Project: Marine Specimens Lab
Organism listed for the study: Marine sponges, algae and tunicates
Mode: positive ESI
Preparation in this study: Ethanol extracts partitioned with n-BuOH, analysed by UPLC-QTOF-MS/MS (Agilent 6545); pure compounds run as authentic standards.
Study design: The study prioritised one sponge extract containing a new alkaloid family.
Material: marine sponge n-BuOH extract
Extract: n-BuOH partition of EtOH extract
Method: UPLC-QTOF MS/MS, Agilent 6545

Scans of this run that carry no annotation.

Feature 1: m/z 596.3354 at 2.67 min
70.0630  10.0
163.0815  14.4
223.0680  9.2
238.0918  7.3
251.0959  9.9
264.0981  19.1
334.1354  13.1
336.1147  11.8
403.2923  26.8
404.2951  6.7
431.2881  10.8
449.2986  45.5
450.3003  15.7
488.3488  9.9
532.3370  100.0
533.3393  32.7
534.3340  6.7
534.3527  7.7

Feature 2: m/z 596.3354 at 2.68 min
70.0639  14.0
153.0518  8.8
161.0682  9.6
251.1003  17.0
264.0952  21.0
265.0952  11.3
290.1454  10.6
307.1134  9.4
334.1365  21.2
354.1286  8.5
403.2905  29.9
404.2950  9.9
431.2878  9.7
448.3114  13.5
449.2994  34.2
450.3024  12.7
532.3357  100.0
533.3384  37.9

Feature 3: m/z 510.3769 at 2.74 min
96.0430  3.9
97.0171  4.6
99.0103  3.4
104.1085  4.0
113.0895  3.4
125.0007  6.0
184.0742  3.6
253.1203  3.3
279.1617  4.3
407.3178  19.4
408.3239  4.3
423.3058  100.0
424.3125  24.3
424.9783  3.1
425.3153  8.9
434.2975  5.7
451.2939  5.4
464.2320  3.2

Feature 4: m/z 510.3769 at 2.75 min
71.0732  3.1
104.1058  10.1
119.0832  3.9
139.0445  3.4
143.0858  2.4
180.0643  3.0
204.0783  2.3
407.3147  16.0
408.3061  2.5
409.3130  3.4
423.3087  100.0
424.3137  35.3
425.3097  3.8
433.2798  4.5
434.3067  2.7
451.3243  2.3
452.3173  2.2
467.3758  3.6

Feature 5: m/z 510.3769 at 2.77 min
55.0534  3.5
79.0493  4.3
86.0960  3.5
100.0806  6.5
104.1130  8.6
127.0612  4.0
143.0139  3.6
163.1467  3.6
184.0788  3.6
231.0922  4.5
267.1420  4.3
407.3109  12.5
408.3125  8.0
423.3070  100.0
424.3107  21.1
425.3171  4.2
426.3196  3.6
436.3540  6.8

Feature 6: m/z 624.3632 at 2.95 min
163.0851  8.1
206.0788  6.7
220.1039  4.4
251.0985  12.6
292.1207  9.7
320.1684  6.0
332.2455  4.2
344.1562  22.9
345.1632  4.4
362.1736  6.6
364.1459  6.0
403.2932  23.4
404.2979  20.2
408.1566  6.6
560.3649  100.0
561.3693  60.5
562.3687  8.7
624.3686  4.3

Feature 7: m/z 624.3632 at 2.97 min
155.0891  7.7
163.0825  9.4
206.0797  8.8
251.0973  5.7
263.1171  4.5
292.1255  15.2
293.1323  11.5
294.1393  5.3
344.1588  30.1
345.1653  8.3
362.1678  9.3
379.1740  5.0
403.2880  24.5
404.2953  7.1
560.3655  100.0
561.3693  49.2
562.3728  8.3
624.3716  13.7

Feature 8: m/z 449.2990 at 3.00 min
70.0660  12.9
95.0086  37.1
114.1049  28.2
123.1159  12.1
124.9992  32.1
154.0431  62.0
161.0660  98.0
162.0683  29.6
180.0667  33.6
203.1467  34.4
235.0719  30.3
251.0858  47.6
251.0988  100.0
252.1010  11.2
257.1242  18.0
360.6739  17.7
377.2836  10.6
378.2623  16.9

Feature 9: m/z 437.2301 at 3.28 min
57.0687  16.9
80.0482  27.0
82.0008  37.1
83.0438  24.1
95.0660  18.0
108.0835  16.3
136.0097  100.0
138.0159  11.6
153.0711  15.3
160.0868  23.2
173.1151  29.6
199.1413  24.2
205.0801  11.7
211.1444  26.4
234.1483  19.8
325.2145  11.6
368.2963  14.5
379.2407  23.8

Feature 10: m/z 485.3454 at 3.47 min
71.0805  8.5
73.0637  8.9
97.0100  12.1
119.0907  31.6
221.2179  10.8
353.3966  3.2
485.3410  100.0

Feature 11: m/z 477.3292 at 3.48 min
104.1031  27.2
105.0668  19.8
138.0520  39.0
156.0930  42.2
159.0820  30.4
161.0672  58.4
189.0933  23.1
233.0978  17.6
237.1166  23.4
257.1996  16.2
261.1199  100.0
262.1221  24.8
284.1522  22.7
375.2866  23.0
384.4747  15.5
393.2939  22.0
449.2975  14.7
477.3248  95.0

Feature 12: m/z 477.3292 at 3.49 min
79.0546  19.0
94.9951  18.8
95.0871  36.6
104.1049  10.0
114.1034  18.6
125.0000  22.6
160.1202  12.8
161.0694  24.6
182.0499  9.9
204.1416  14.1
232.1670  23.9
236.1490  11.8
237.1213  24.7
261.1226  100.0
262.1196  21.9
280.1310  15.5
393.2976  60.3
477.3239  28.1

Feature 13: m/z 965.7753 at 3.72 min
391.3163  10.1
392.3185  2.8
407.3138  19.3
408.3148  5.2
494.3823  100.0
495.3844  28.3
496.3854  6.3

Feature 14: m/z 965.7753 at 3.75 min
391.3186  8.8
392.3188  2.6
407.3141  19.3
408.3127  4.0
494.3815  100.0
495.3855  29.7
496.3926  4.1

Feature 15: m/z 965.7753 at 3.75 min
391.3154  9.9
392.3221  3.1
407.3137  22.3
408.3139  5.6
494.3814  100.0
495.3851  35.5
496.3866  5.3

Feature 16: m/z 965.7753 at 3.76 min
391.3176  8.3
392.3231  2.3
407.3123  23.4
408.3168  4.6
494.3827  100.0
495.3862  32.1
496.3853  6.3

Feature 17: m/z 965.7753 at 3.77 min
391.3158  9.8
392.3233  2.1
407.3141  21.3
408.3160  4.5
494.3824  100.0
495.3862  34.7
496.3887  4.8

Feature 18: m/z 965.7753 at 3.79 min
391.3155  11.6
407.3148  21.6
408.3151  5.5
494.3841  100.0
495.3855  28.5
496.3882  5.5

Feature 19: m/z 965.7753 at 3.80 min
391.3171  15.1
407.3130  25.0
408.3173  5.8
494.3824  100.0
495.3855  32.1
496.3860  5.0

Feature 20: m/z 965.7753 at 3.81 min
391.3172  8.3
392.3169  3.7
407.3132  26.0
408.3136  5.2
494.3819  100.0
495.3862  28.3
496.3829  4.5

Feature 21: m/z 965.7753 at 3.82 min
391.3165  11.2
407.3116  16.1
408.3153  4.6
494.3820  100.0
495.3823  31.2
496.3873  5.9

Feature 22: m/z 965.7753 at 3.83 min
391.3199  8.5
407.3147  26.6
408.3126  4.4
494.3848  100.0
495.3863  31.3
496.3835  5.4

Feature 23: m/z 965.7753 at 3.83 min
391.3159  7.8
392.3208  2.1
407.3131  23.8
408.3150  4.6
494.3822  100.0
495.3842  39.3
496.3867  4.4

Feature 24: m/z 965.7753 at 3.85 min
391.3176  9.3
392.3199  2.4
407.3131  27.5
408.3197  4.1
494.3830  100.0
495.3854  31.8
496.3860  3.5

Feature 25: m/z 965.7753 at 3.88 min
391.3163  9.6
392.3196  2.3
407.3101  23.5
408.3155  5.1
494.3807  100.0
495.3842  33.4
496.3860  6.0

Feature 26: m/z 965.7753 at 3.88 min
391.3177  9.5
407.3132  22.3
408.3143  5.4
494.3835  100.0
495.3839  39.7
496.3880  4.9

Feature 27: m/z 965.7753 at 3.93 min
391.3165  7.9
392.3188  4.6
407.3117  27.1
408.3174  6.3
494.3804  100.0
495.3831  28.3
496.3871  3.9

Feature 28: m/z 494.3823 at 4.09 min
69.0679  3.6
75.0403  5.1
86.0946  5.2
104.1080  34.5
125.0033  2.1
156.9589  3.6
184.0693  5.6
391.3094  7.0
391.3310  2.7
392.3153  11.1
407.3109  100.0
408.3117  20.7
408.3306  14.7
409.3209  5.4
410.3169  3.2

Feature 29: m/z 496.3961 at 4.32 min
57.0336  4.3
77.0406  2.4
86.0967  5.1
104.1034  10.3
105.1075  3.4
114.1003  3.5
124.9948  2.4
216.0612  4.2
393.3268  4.4
395.2253  2.8
409.3257  100.0
410.0156  2.0
410.3263  41.1
411.3325  23.2
412.3372  2.1

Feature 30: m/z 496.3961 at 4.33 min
59.0503  4.0
60.0804  7.6
70.0744  7.3
87.0471  13.1
104.1042  3.5
150.1168  2.1
166.0649  3.1
184.0729  7.4
192.1080  9.9
393.3303  18.4
395.3332  4.8
407.2195  2.1
409.3247  100.0
410.3290  46.6
411.3327  2.4
422.3598  4.2
